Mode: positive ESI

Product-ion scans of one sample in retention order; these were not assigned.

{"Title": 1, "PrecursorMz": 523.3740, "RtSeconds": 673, "mz": [81.0770,89.0639,95.0897,97.1069,98.0632,98.1054,120.0493,147.0695,149.0274,163.1149,164.0446,173.0430,173.0839,173.1563,193.0826,210.1186,211.0988,213.1039,230.2642,233.1121,237.0944,267.0020,267.1252,270.3398,283.0595,298.3557,300.8684,306.1409,313.0319,313.2768,382.9275,384.9891,441.3469,480.3286,511.0684,523.3708], "intensity": [46,71,57,51,44,60,40,110,49,46,55,42,40,124,88,42,152,44,49,49,44,110,62,42,40,42,44,73,40,48,42,64,60,48,46,999]}

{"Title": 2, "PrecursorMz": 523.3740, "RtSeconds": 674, "mz": [77.0431,79.0594,91.0571,105.0665,109.1063,139.0467,147.1208,150.0457,155.0164,169.0474,174.1481,199.0651,212.1069,216.1398,231.2624,234.0692,254.1555,268.1364,268.2759,270.3153,270.3385,281.0552,283.0548,284.0744,284.3186,298.3596,314.2819,355.1285,362.8892,384.9578,396.9524,403.0060,407.3555,441.8131,448.3500,523.3708], "intensity": [50,47,52,56,122,47,58,83,78,132,50,54,103,50,52,52,74,50,47,62,52,93,62,52,52,56,93,62,68,105,56,54,60,62,52,999]}

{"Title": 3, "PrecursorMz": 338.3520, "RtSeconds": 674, "mz": [65.0430,67.0612,69.0736,77.0116,77.0424,79.0550,79.0640,80.0651,81.0756,81.0881,83.0905,85.1078,86.0664,91.0582,93.0726,95.0891,96.0997,97.0709,97.1048,100.0804,105.0697,107.0883,109.1061,110.1012,111.0841,112.0798,114.0955,121.1037,123.1222,125.1037,135.1188,139.1237,153.1371,191.1862,238.2545,248.0803], "intensity": [68,91,148,66,220,373,64,93,358,68,509,161,154,230,999,450,72,256,849,85,216,625,490,66,220,87,207,218,101,103,272,63,87,74,59,66]}

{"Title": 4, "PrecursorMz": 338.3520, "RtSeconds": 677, "mz": [55.0591,65.0431,69.0722,71.0883,72.0829,73.0511,77.0412,79.0613,81.0746,82.0775,83.0917,86.0665,91.0576,93.0748,95.0895,96.0876,97.1045,100.0817,105.0744,107.0894,109.1066,111.1209,121.1007,167.1421,192.9832,207.0355,208.1951,226.0440,248.9969,251.9775,265.0261,266.0176,266.0380,267.0029,281.0581,282.0715], "intensity": [119,117,348,211,124,128,220,461,527,105,786,211,192,566,999,121,344,135,229,360,323,147,126,130,105,188,224,135,245,115,394,325,185,111,387,131]}

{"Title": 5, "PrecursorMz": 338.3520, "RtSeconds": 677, "mz": [55.0606,69.0725,71.0843,79.0536,81.0721,83.0890,84.0532,86.0620,86.1045,91.0577,93.0741,94.0779,95.0890,96.0943,97.1065,100.1160,107.0905,109.1044,114.0973,119.0828,121.1056,123.1213,125.1021,128.1085,153.1336,191.0084,248.9963,250.0011,250.9813,265.0242,266.0287,267.0167,267.0433,281.0542,282.0629,338.3534], "intensity": [133,495,220,103,291,507,125,84,95,314,398,95,436,145,398,92,661,263,117,97,273,123,160,84,82,115,999,196,316,464,334,225,122,502,165,109]}

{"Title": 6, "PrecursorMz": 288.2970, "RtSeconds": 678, "mz": [69.0714,70.0668,71.0923,88.0779,91.0580,96.0901,102.0974,106.0886,125.9985,132.0435,147.1261,150.0690,151.1225,157.9678,165.0403,167.0878,175.0348,182.0228,182.1748,188.1487,192.9849,194.9995,205.0287,206.0166,210.9959,223.0417,225.0233,246.1289,248.9950,250.0052,267.0052,270.2903,271.3003,273.9438,288.2938], "intensity": [43,290,151,999,96,61,45,732,45,100,43,45,49,133,63,55,47,59,43,49,45,53,43,47,47,43,51,47,438,55,98,108,45,61,422]}

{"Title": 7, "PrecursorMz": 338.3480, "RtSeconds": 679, "mz": [55.0598,69.0752,71.0901,77.0432,79.0573,80.0597,81.0739,83.0537,83.0880,85.1057,91.0547,93.0721,93.0798,95.0900,97.0680,97.1050,100.0793,105.0652,107.0887,109.1049,111.0907,121.1072,123.1183,125.0965,135.1282,136.1264,149.1401,153.1424,163.1521,179.0889,208.0369,248.9974,250.9911,265.0187,265.0323,281.0577], "intensity": [119,509,319,190,171,148,465,163,739,126,265,509,128,457,724,601,440,218,711,596,255,284,168,121,148,116,180,472,114,274,138,999,129,166,366,677]}

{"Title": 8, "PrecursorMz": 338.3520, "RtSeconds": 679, "mz": [67.0571,69.0725,71.0885,76.0514,77.0424,79.0581,81.0754,83.0892,85.0896,91.0607,93.0749,94.0786,95.0879,96.0889,97.0664,97.1051,100.0807,107.0901,110.1071,111.0859,114.0923,121.1043,135.1199,142.1721,163.1497,195.1797,207.0482,248.0923,248.9960,249.9937,250.9740,265.0209,265.0334,266.9936,281.0565,294.3159], "intensity": [126,294,74,65,239,751,282,965,72,345,999,113,444,178,548,298,205,681,133,291,361,201,331,88,160,108,228,115,855,115,104,117,106,153,336,86]}

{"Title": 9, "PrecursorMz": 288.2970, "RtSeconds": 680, "mz": [70.0681,71.0707,73.0534,88.0810,89.0832,91.0594,97.1068,102.0915,106.0874,106.0971,106.1339,107.0965,134.1072,138.9524,148.0931,150.0644,155.0848,157.9651,176.9947,181.0000,190.9340,191.1109,191.9731,197.1173,205.0270,210.0223,217.1033,226.2574,246.0138,248.9912,249.9844,250.9725,257.1102,270.2875,274.1139,288.2971], "intensity": [160,49,42,999,48,46,49,68,329,323,53,164,55,80,44,49,46,51,44,48,44,44,55,59,103,46,65,124,44,91,63,95,51,86,135,436]}

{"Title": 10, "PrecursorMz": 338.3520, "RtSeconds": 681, "mz": [65.0449,67.0588,69.0741,77.0422,79.0580,81.0592,81.0733,83.0891,86.0664,86.0979,93.0725,95.0903,96.0429,96.0895,97.0692,97.1064,98.0729,100.1193,107.0907,108.0983,109.1043,111.0862,111.1003,111.1203,121.1058,122.1021,123.1202,135.1162,139.1193,143.0837,149.1434,150.1456,165.0672,248.2031,248.9986,281.0470], "intensity": [114,161,564,212,635,271,356,999,177,195,700,423,103,148,430,530,94,126,235,110,420,101,101,123,201,208,336,365,107,103,112,94,221,105,134,143]}

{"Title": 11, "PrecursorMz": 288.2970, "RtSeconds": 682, "mz": [70.0687,84.0851,85.1036,86.0654,88.0788,97.0652,102.0881,102.0991,104.0697,105.0707,106.0891,134.0233,140.1474,140.9712,141.9463,149.1152,150.0690,191.0998,192.9934,197.0173,205.1161,207.0214,226.2657,244.2533,250.9734,262.0826,270.2818,271.2858,288.3000], "intensity": [804,49,153,59,722,47,65,100,51,47,643,49,63,47,53,49,51,67,55,94,47,47,49,222,45,100,267,49,999]}

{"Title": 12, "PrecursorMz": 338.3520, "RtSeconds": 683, "mz": [55.0565,57.0735,69.0721,71.0895,77.0429,79.0580,81.0735,83.0563,83.0897,86.0627,91.0594,93.0744,95.0889,96.0928,97.0222,97.0715,97.1045,98.0674,98.1053,100.0806,107.0897,109.1072,111.0830,111.1203,121.1065,123.1263,125.1035,135.1224,137.1380,142.1553,149.1368,167.0413,169.0921,184.2114,196.1815,278.8928], "intensity": [260,136,453,136,224,182,669,74,597,172,148,565,999,118,64,146,903,98,242,337,236,225,218,100,479,94,367,435,72,84,148,66,84,118,134,258]}

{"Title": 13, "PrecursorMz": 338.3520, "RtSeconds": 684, "mz": [55.0559,65.0424,67.0602,69.0724,71.0907,77.0422,79.0587,81.0756,83.0527,83.0888,84.0851,85.0628,85.1055,86.1016,91.0582,93.0740,93.1255,95.0910,96.0940,97.0700,97.1062,100.0781,100.1215,105.0768,107.0873,108.1009,109.1061,111.0824,111.1266,114.0962,117.0705,135.1232,181.1655,195.1103,278.8902,281.0672], "intensity": [137,128,224,442,142,265,445,674,178,424,130,161,149,113,443,462,89,679,212,323,999,274,96,376,828,118,197,197,202,173,84,330,79,79,392,327]}

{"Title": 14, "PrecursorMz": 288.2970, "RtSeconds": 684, "mz": [57.0711,70.0676,77.0387,78.9895,81.0756,88.0792,93.0679,102.0950,106.0917,107.0869,107.0950,115.0587,126.0953,138.9544,139.9970,146.1006,156.9550,158.9898,162.0056,162.0849,166.0840,176.0739,207.0256,207.1176,220.0070,226.2520,248.9811,260.1519,270.2879,271.2826,288.2980], "intensity": [149,602,117,71,89,999,66,55,521,94,62,66,66,66,64,66,62,50,57,50,50,240,50,80,69,55,174,71,203,53,725]}

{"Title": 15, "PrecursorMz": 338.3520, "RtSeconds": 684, "mz": [67.0579,69.0746,71.0893,72.0842,77.0431,79.0575,81.0741,83.0516,83.0886,85.1022,91.0607,93.0702,93.0812,95.0892,97.0699,97.1067,100.0824,105.0754,107.0922,109.1061,110.1100,111.0838,111.1197,112.0943,114.0934,121.1044,125.0992,131.1092,135.1228,140.1406,161.1405,184.0945,206.1088,209.0255,254.1974,296.3067], "intensity": [251,532,107,78,240,233,316,130,705,121,209,922,184,999,705,486,112,189,605,169,78,176,437,263,130,672,430,142,169,81,152,204,116,76,93,123]}

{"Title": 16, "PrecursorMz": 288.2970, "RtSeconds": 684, "mz": [70.0722,86.0628,88.0782,89.0831,90.0972,95.0855,102.0976,103.0964,104.9562,106.0893,108.0686,117.9625,120.0942,147.1024,153.0717,176.9907,206.0217,216.2267,224.1032,226.2526,226.2799,233.1410,233.2301,240.1537,242.2510,250.9839,270.2894,271.2812,288.2963], "intensity": [465,58,999,129,69,71,303,103,71,585,107,54,54,60,71,156,54,364,62,165,47,75,148,58,71,75,75,54,662]}

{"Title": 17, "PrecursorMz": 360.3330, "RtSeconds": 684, "mz": [55.0599,57.0721,67.0570,70.0734,71.0897,72.0894,79.0557,81.0751,84.0910,85.1041,86.1128,88.0284,88.0844,95.0897,97.1011,109.1056,114.1062,116.0540,116.0699,117.0579,121.1041,123.1235,137.1408,153.1286,181.9640,183.9195,207.1327,254.8808,276.1555,281.1211,301.1734,317.1295,327.1853,329.0093], "intensity": [60,55,57,129,110,53,53,311,115,153,81,237,55,999,149,338,132,165,62,53,74,65,60,89,57,55,65,55,77,69,53,57,72,55]}

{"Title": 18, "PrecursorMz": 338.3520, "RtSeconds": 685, "mz": [57.0723,67.0573,69.0731,70.0825,79.0590,80.0655,81.0716,83.0913,84.0933,85.1043,86.0659,91.0584,93.0743,94.0825,95.0898,96.0851,97.0682,97.1051,98.0692,101.0998,107.0895,109.1069,110.1050,110.8938,111.0797,113.1002,114.0973,121.1079,135.1213,147.1185,149.1295,159.0857,248.9953,270.3272,296.3383,326.2096], "intensity": [145,203,716,80,336,82,515,691,100,290,446,372,869,71,999,174,513,466,158,136,494,346,71,89,132,74,176,76,542,74,256,80,134,74,116,167]}

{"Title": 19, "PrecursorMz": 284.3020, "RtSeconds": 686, "mz": [69.0729,72.0490,81.0776,83.0915,88.0794,100.0790,102.0958,107.0888,109.0990,116.1118,130.1279,142.1302,144.1438,156.9674,284.3034], "intensity": [6,53,8,8,15,33,69,6,7,149,59,5,7,5,999]}

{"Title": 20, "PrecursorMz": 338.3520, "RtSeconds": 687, "mz": [55.0548,58.0662,67.0589,69.0723,71.0910,72.0466,77.0433,79.0561,81.0755,81.0810,83.0883,85.1054,93.0716,95.0900,97.0697,97.1038,100.0800,105.0697,107.0903,109.1058,110.1009,111.0863,111.1174,111.1273,121.1129,135.1223,142.1227,149.1369,165.1801,201.9439,224.2451,278.8846,281.0590,296.3018,303.3085,320.3335], "intensity": [94,93,138,395,87,136,206,519,400,87,678,91,406,999,351,998,293,93,414,417,66,189,140,89,461,110,266,185,89,79,72,128,85,81,91,98]}

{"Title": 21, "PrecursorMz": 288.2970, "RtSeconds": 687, "mz": [70.0687,78.9842,79.0605,88.0801,93.0721,102.0932,106.0915,115.0568,138.9702,139.8862,139.9566,140.9555,150.0639,156.9688,157.9594,202.0842,244.2796,254.9630,270.2942,272.3007], "intensity": [348,73,82,999,53,56,677,56,53,116,53,60,53,138,92,58,60,73,53,53]}

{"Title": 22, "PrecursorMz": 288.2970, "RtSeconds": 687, "mz": [57.0735,70.0671,71.0695,71.0904,74.0520,84.0809,85.1027,86.9303,88.0798,89.0897,94.0445,102.0961,106.0970,107.0867,112.0884,117.1187,118.1115,124.0895,132.0916,134.9767,145.0830,151.1310,156.9720,186.1326,224.0384,226.2638,227.2705,240.2729,244.2695,245.2692,246.1232,247.0413,270.2533,270.2899,274.1577], "intensity": [36,176,46,88,76,37,37,39,999,44,37,155,114,122,37,47,41,37,72,42,41,41,39,47,44,75,42,81,37,41,72,39,47,117,37]}

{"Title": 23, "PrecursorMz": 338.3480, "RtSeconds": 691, "mz": [65.0421,67.0589,68.0615,69.0751,71.0906,78.0489,79.0577,81.0730,83.0895,85.1002,86.1019,88.0743,91.0580,93.0758,95.0898,97.0683,97.1041,100.0824,105.0733,107.0896,109.1053,111.0837,114.0972,121.1037,124.0996,125.1025,135.1244,149.1472,160.0648,162.1008,167.1602,168.1819,170.9881,199.1860,278.8991,296.3066], "intensity": [119,524,146,336,210,250,369,631,403,203,237,111,314,794,999,546,430,280,119,260,359,408,240,279,82,490,218,134,237,99,87,89,89,79,116,111]}

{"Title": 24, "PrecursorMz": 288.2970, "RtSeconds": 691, "mz": [70.0695,71.0904,86.0673,88.0800,97.0960,102.0942,102.1038,103.0969,106.0889,107.0645,107.0941,134.8872,138.9630,145.0099,150.0662,156.9696,158.9588,164.1194,192.9812,198.1520,226.2520,243.1848,249.9963,250.9827,270.2939,288.2968], "intensity": [282,38,50,999,40,84,41,47,860,40,102,66,43,145,60,45,38,41,55,40,40,92,45,50,90,633]}

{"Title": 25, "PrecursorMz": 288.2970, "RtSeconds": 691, "mz": [70.0664,71.0753,73.0919,81.0770,85.1054,88.0798,91.0295,102.0955,104.0134,106.0897,106.1118,117.0825,121.1104,138.9586,142.0706,149.0310,155.0972,156.9702,159.1263,174.1019,177.0725,198.0331,215.0891,219.1241,225.0502,230.1158,244.2636,248.9934,249.0712,270.2686,270.2955,288.2938], "intensity": [327,96,31,35,33,999,32,205,31,581,36,63,47,33,59,33,42,124,36,31,33,36,32,35,36,72,40,49,31,156,193,149]}

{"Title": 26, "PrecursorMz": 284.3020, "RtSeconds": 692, "mz": [69.0758,71.0922,72.0476,81.0747,82.0751,85.1051,86.0667,88.0803,95.0901,100.0807,102.0965,103.0993,114.0928,116.1103,117.1171,130.1255,131.1321,132.0671,144.1436,182.0062,270.2832,284.3029], "intensity": [7,15,46,16,9,7,6,21,13,37,54,10,12,109,18,49,8,6,18,6,6,999]}

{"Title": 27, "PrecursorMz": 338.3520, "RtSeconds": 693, "mz": [56.0733,67.0540,69.0725,72.0864,79.0575,81.0731,83.0886,85.1051,86.0658,86.0749,91.0555,93.0731,95.0888,96.0982,97.0702,97.1044,100.0813,105.0765,107.0921,109.1032,111.0828,111.1176,112.1320,114.0924,119.0493,134.1135,135.1223,139.1196,142.0800,142.1626,149.1390,163.1548,214.8789,240.2657,265.0193,297.3533], "intensity": [65,143,307,86,378,488,513,135,191,113,256,460,668,99,580,999,250,277,223,174,124,95,132,446,97,101,160,116,97,67,187,137,61,61,141,69]}

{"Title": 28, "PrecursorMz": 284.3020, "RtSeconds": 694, "mz": [70.0697,72.0498,83.0858,85.1018,87.0724,88.0781,95.0889,97.1029,100.0790,101.0838,102.0945,106.0897,109.1054,116.1109,124.0927,128.0596,130.0793,130.1288,138.9554,139.9568,144.1468,145.1497,147.1255,148.0933,156.9680,170.0833,172.1688,173.0773,174.0737,180.0171,196.9987,202.9045,215.2444,256.9284,264.1224,284.3033], "intensity": [7,75,13,48,9,31,13,8,13,7,66,25,8,127,7,8,10,36,7,8,34,7,12,10,23,20,7,7,8,7,9,7,7,18,26,999]}

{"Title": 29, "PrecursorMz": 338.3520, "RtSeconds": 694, "mz": [67.0614,69.0743,70.0750,77.0402,79.0608,81.0748,83.0891,85.1039,86.0649,91.0588,93.0726,94.0752,95.0904,97.0668,97.1066,100.0798,107.0925,109.1047,110.1074,111.0825,111.1244,114.0921,121.1013,121.1096,121.1170,122.1134,125.1057,135.1254,139.1190,140.1484,142.0809,142.1279,145.1173,168.0857,170.1061,217.1408], "intensity": [121,466,290,468,589,799,700,82,594,356,859,84,772,311,794,236,999,739,99,333,188,111,272,346,99,128,84,222,121,121,92,87,106,116,80,195]}

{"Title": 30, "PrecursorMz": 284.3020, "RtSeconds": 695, "mz": [65.0426,70.0686,71.0866,72.0483,73.0544,87.0711,88.0798,93.0774,95.0510,95.0937,96.0834,100.0791,102.0957,103.0946,106.0849,106.0925,116.1111,119.0914,122.9592,124.0927,130.1251,138.9587,144.1449,148.0931,149.0851,156.9714,158.1628,187.1552,201.0771,204.9031,242.9342,251.9930,268.0640,270.2957,278.2368,284.3026], "intensity": [12,28,12,62,26,35,86,13,18,16,14,31,108,24,30,89,71,16,25,52,38,51,49,13,18,45,13,30,21,19,15,18,21,40,39,999]}
